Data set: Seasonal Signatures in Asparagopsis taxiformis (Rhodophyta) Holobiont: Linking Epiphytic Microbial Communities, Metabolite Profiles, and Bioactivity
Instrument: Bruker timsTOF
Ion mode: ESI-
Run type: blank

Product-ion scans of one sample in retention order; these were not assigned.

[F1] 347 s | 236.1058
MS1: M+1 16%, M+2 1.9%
192.1137(100)

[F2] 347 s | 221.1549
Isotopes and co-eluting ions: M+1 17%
221.1537(100)
205.1242(58)

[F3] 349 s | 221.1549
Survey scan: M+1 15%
221.1523(100)
205.1246(30)

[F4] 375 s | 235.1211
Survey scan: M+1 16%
217.0863(87)
207.1387(98)
177.0934(100)

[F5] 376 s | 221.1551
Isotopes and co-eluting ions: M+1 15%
221.1564(100)

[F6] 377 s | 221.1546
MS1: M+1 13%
221.1549(100)
205.1254(21)

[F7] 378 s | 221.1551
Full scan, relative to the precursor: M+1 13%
221.1555(100)
115.6820(16)

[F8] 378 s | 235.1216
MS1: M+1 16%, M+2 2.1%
235.1240(72)
220.0980(43)
219.0994(23)
218.0939(25)
208.1442(23)
178.0964(33)
177.0927(100)
177.0818(32)
123.9022(23)

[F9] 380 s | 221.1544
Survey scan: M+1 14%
221.1544(100)

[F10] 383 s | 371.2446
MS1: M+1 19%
371.2434(62)
284.8842(21)
243.1983(100)
206.9514(20)
188.9332(23)
145.0516(77)
127.0416(26)

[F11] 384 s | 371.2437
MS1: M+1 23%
371.2461(61)
353.2351(30)
264.9052(20)
244.1973(28)
243.1982(100)
145.0506(91)
127.0412(34)
101.0620(47)

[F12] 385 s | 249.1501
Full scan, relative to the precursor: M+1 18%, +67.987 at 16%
249.1491(44)
205.1592(100)
188.9399(21)

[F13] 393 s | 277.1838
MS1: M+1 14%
277.1816(100)

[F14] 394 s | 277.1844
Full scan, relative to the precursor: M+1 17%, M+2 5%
277.1846(100)

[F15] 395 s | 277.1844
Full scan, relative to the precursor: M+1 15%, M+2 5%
277.1837(100)
192.4205(13)

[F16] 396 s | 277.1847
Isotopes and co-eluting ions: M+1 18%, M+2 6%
277.1844(100)

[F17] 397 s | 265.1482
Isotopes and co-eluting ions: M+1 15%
265.1479(100)
188.9400(17)

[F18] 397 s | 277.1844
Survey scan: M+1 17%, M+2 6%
277.1845(100)

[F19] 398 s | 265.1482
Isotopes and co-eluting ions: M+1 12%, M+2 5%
265.1469(100)

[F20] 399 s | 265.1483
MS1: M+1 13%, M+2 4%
265.1470(100)

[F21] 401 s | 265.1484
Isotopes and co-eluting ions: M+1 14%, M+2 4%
265.1469(100)

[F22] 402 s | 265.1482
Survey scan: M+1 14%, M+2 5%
265.1476(100)
264.9113(6)

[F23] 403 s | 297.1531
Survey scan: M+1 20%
297.1538(100)
183.0111(21)

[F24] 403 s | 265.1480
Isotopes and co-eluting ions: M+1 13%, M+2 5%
265.1483(100)
241.6597(5)

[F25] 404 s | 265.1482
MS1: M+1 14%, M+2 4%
265.1478(100)
264.9657(2)

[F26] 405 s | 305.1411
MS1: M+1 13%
265.1472(100)

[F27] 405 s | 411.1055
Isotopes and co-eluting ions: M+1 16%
266.1476(11)
265.1480(100)
116.9283(10)

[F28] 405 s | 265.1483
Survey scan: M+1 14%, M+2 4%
265.1479(100)
240.6035(1)

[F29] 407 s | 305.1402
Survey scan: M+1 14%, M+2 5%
265.1487(100)
244.9031(38)

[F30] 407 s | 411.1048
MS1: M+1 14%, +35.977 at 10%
266.1490(16)
265.1480(100)
